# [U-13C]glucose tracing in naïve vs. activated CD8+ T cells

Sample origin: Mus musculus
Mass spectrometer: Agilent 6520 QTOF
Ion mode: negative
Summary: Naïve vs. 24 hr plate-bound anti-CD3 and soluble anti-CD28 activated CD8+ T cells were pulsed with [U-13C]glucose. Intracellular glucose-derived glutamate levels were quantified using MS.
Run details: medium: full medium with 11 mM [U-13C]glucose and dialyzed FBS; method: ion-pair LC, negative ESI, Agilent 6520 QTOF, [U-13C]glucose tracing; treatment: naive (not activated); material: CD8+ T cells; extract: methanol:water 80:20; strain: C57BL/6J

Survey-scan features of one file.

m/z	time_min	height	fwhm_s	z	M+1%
848.409	6.01	2.5e3	6	-	-
652.547	6.01	2.3e3	6	-	-
821.425	6.01	2.0e3	6	-	-
973.323	6.01	1.8e3	6	-	-
672.531	6.01	1.6e3	6	-	-
1231.146	6.01	1.4e3	4	-	-
1260.123	6.01	1.1e3	5	-	-
882.382	6.01	3.1e3	6	-	-
390.716	6.01	3.0e3	6	-	-
1318.085	6.01	2.5e3	6	-	-
1000.302	6.01	2.4e3	6	-	-
742.485	6.01	2.2e3	7	-	-
1206.161	6.01	1.9e3	6	-	-
708.503	6.01	1.9e3	6	-	-
1264.120	6.01	1.7e3	6	1	63
1142.206	6.01	1.4e3	6	-	-
1439.000	6.01	1.3e3	5	-	-
908.365	6.01	3.3e3	6	1	56
883.382	6.01	3.2e3	6	-	-
1144.203	6.01	2.6e3	6	1	74
274.796	6.01	2.5e3	7	-	-
885.382	6.01	2.4e3	6	-	-
1057.263	6.01	2.1e3	6	-	-
1059.260	6.01	1.9e3	6	1	93
593.584	6.01	1.9e3	6	-	-
1085.244	6.01	1.7e3	6	-	-
1118.220	6.01	1.7e3	6	-	-
1176.181	6.01	1.6e3	6	-	-
1003.304	6.01	1.6e3	6	-	-
156.878	6.01	1.4e3	6	-	-
1092.237	6.01	1.3e3	4	-	-
1022.289	6.01	1.3e3	6	-	-
1328.083	6.01	1.1e3	6	-	-
1379.042	6.01	1.1e3	6	-	-
996.307	6.01	1.1e3	6	-	-
1146.201	6.02	2.9e3	6	-	-
588.586	6.02	2.9e3	6	-	-
997.305	6.02	1.6e3	6	-	-
1316.087	6.02	1.6e3	6	-	-
1150.203	6.02	1.5e3	6	-	-
